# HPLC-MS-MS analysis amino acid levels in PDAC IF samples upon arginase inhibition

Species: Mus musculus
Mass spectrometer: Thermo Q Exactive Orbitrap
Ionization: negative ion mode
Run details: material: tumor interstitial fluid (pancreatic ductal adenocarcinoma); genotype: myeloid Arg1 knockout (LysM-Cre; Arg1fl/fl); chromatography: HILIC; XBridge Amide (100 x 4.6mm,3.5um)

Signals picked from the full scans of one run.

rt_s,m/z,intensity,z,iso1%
537,311.1591,9.7e4,-,-
537,218.1397,9.6e4,-,-
537,226.0123,7.1e4,-,-
537,94.9806,6.5e4,-,-
537,227.1036,5.7e4,-,-
537,213.0493,5.7e4,-,-
537,99.0450,4.4e4,-,-
537,89.4170,4.3e4,-,-
538,359.2179,7.5e5,-,-
538,105.0386,5.9e5,1,15
538,135.0960,5.2e5,-,-
538,180.1024,4.5e5,-,-
538,377.0861,4.5e5,1,20
538,162.0764,3.7e5,-,-
538,168.0779,3.5e5,-,-
538,343.1864,2.4e5,-,-
538,322.0448,2.3e5,-,-
538,334.1749,2.2e5,-,-
538,155.0595,2.0e5,-,-
538,137.0966,1.7e5,-,-
538,137.0361,1.4e5,-,-
538,104.0389,1.2e5,-,-
538,431.1410,1.2e5,-,-
538,130.0808,1.2e5,-,-
538,104.0383,1.2e5,-,-
538,274.1772,1.2e5,-,-
538,95.0251,1.1e5,-,-
538,487.1782,1.1e5,-,-
538,148.0615,1.1e5,-,-
538,118.0803,1.0e5,-,-
538,122.0724,9.1e4,-,-
538,175.0736,8.9e4,-,-
538,165.0767,7.9e4,-,-
538,75.0130,7.5e4,-,-
538,171.0412,7.0e4,-,-
538,157.0618,6.4e4,-,-
538,110.0466,5.9e4,-,-
538,176.0565,5.8e4,-,-
538,155.0829,5.6e4,-,-
538,143.0543,5.1e4,-,-
538,138.1037,5.1e4,-,-
538,175.0856,4.4e4,-,-
538,166.9838,4.1e4,-,-
538,155.0464,3.6e4,-,-
538,389.0754,3.5e4,-,-
539,446.1518,5.7e5,-,-
539,134.0472,5.4e5,-,-
539,247.0338,2.5e5,-,-
539,450.1589,2.2e5,-,-
539,242.0701,2.2e5,-,-
539,444.0331,2.1e5,-,-
539,322.1040,2.0e5,-,-
539,261.1080,1.8e5,-,-
539,253.0375,1.3e5,-,-
539,397.1740,1.2e5,-,-
539,473.1627,1.2e5,-,-
539,297.0609,1.0e5,-,-
539,326.1108,9.2e4,-,-
539,288.0604,7.9e4,-,-
539,190.0359,6.9e4,-,-
539,172.9578,6.8e4,-,-
539,381.1424,5.2e4,-,-
539,297.2436,5.1e4,-,-
539,241.0234,4.5e4,-,-
539,159.1029,2.6e4,-,-
541,229.0230,4.3e5,-,-
541,268.9832,2.2e5,-,-
541,251.0407,2.1e5,-,-
541,233.0301,1.8e5,-,-
541,186.0383,1.3e5,-,-
541,232.0229,8.2e4,-,-
541,263.0665,7.8e4,-,-
541,180.0377,6.7e4,-,-
541,276.0787,6.5e4,-,-
541,327.0000,6.4e4,-,-
541,190.0457,6.3e4,-,-
541,410.0031,5.0e4,-,-
541,138.9800,4.9e4,-,-
541,177.9677,4.8e4,-,-
541,126.0309,4.2e4,-,-
542,375.0596,7.3e5,-,-
542,206.0194,6.7e5,-,-
542,261.0503,3.7e5,-,-
542,252.0392,3.6e5,-,-
542,272.0653,2.9e5,1,14
542,89.0277,2.6e5,-,-
542,157.0436,2.4e5,-,-
542,265.0748,2.2e5,-,-
542,221.0307,1.6e5,-,-
542,279.0802,1.4e5,-,-
542,266.9676,1.4e5,-,-
542,299.9894,9.7e4,-,-
542,366.9609,8.9e4,-,-
542,120.0166,8.5e4,-,-
542,359.0858,7.0e4,-,-
542,303.9962,5.7e4,-,-
542,139.0513,5.3e4,-,-
542,217.0031,4.7e4,-,-
542,149.9946,4.3e4,-,-
544,221.0666,5.4e5,1,7
544,296.9784,2.7e5,-,-
544,473.0365,2.1e5,-,-
544,281.0878,2.0e5,-,-
544,157.9107,1.5e5,-,-
544,387.1148,1.4e5,-,-
544,377.0573,1.1e5,-,-
544,263.0772,1.0e5,-,-
544,370.0429,9.0e4,-,-
544,180.0595,7.7e4,-,-
544,313.0528,7.3e4,-,-
544,401.9741,6.1e4,-,-
544,210.0284,6.1e4,-,-
544,420.0222,5.5e4,-,-
544,475.0348,4.8e4,-,-
544,216.0279,4.8e4,-,-
544,281.9787,4.6e4,-,-
544,149.0608,4.3e4,-,-
544,359.0280,4.2e4,-,-
544,495.9437,4.1e4,-,-
544,112.0234,3.9e4,-,-
544,96.0091,3.7e4,-,-
545,329.0306,7.8e5,1,11
545,366.9865,3.3e5,1,12
545,154.0576,2.8e5,-,-
545,156.9674,2.7e5,-,-
545,164.0118,2.2e5,-,-
545,360.9851,1.7e5,-,-
545,364.9454,1.4e5,-,-
545,424.9659,8.0e4,-,-
545,267.9631,7.8e4,-,-
545,201.0170,7.7e4,-,-
545,397.9669,7.3e4,-,-
545,485.0914,6.8e4,-,-
545,112.9225,3.8e4,-,-
547,326.9892,3.4e5,1,10
547,156.5804,2.8e5,-,-
547,439.0862,2.3e5,-,-
547,499.1070,2.1e5,-,-
547,464.9635,1.6e5,-,-
547,156.9253,1.5e5,-,-
547,421.0060,1.0e5,-,-
547,334.9342,8.3e4,-,-
547,88.8493,7.5e4,-,-
547,104.0433,6.1e4,-,-
547,89.0374,3.6e4,-,-
547,88.9371,2.9e4,-,-
548,157.0117,2.2e5,-,-
548,347.0403,1.6e5,-,-
548,128.9596,1.1e5,-,-
548,319.0438,9.4e4,-,-
548,462.9224,9.3e4,-,-
548,384.9963,7.1e4,-,-
548,268.9469,7.0e4,-,-
548,300.0492,6.5e4,-,-
548,232.9025,6.1e4,-,-
548,304.9238,5.2e4,-,-
548,365.9405,4.1e4,-,-
550,156.9995,6.8e5,-,-
550,458.9617,1.2e5,-,-
550,89.0477,1.1e5,-,-
550,143.9705,9.9e4,-,-
550,432.9114,8.2e4,-,-
550,330.8795,8.0e4,-,-
550,118.9308,5.9e4,-,-
550,108.9020,4.6e4,-,-
551,172.0018,4.1e5,-,-
551,310.9344,3.0e5,-,-
551,156.7836,2.2e5,-,-
551,130.0509,2.0e5,-,-
551,89.0283,1.6e5,-,-
551,428.8753,1.2e5,-,-
551,139.9759,1.1e5,-,-
551,228.0643,1.1e5,-,-
551,158.9834,9.3e4,-,-
551,89.0299,7.0e4,-,-
551,242.9501,6.1e4,-,-
551,235.0816,5.0e4,-,-
551,390.2946,4.8e4,-,-
551,87.0453,3.1e4,-,-
552,338.9295,8.1e5,1,8
552,96.9600,7.3e5,-,-
552,240.9521,4.6e5,-,-
552,436.9068,3.9e5,-,-
552,186.0174,3.5e5,-,-
552,157.1973,3.1e5,-,-
552,328.9007,3.0e5,-,-
552,408.9116,2.2e5,-,-
552,356.9405,2.1e5,-,-
552,156.7858,2.1e5,-,-
552,194.9369,2.0e5,-,-
552,330.8700,1.8e5,-,-
552,97.9770,1.8e5,-,-
552,426.8776,1.6e5,-,-
552,330.8979,1.6e5,-,-
552,230.9234,1.6e5,-,-
552,382.9560,1.3e5,-,-
552,438.9047,1.2e5,-,-
552,158.9821,1.2e5,-,-
552,172.9858,1.1e5,-,-
552,232.9207,9.0e4,-,-
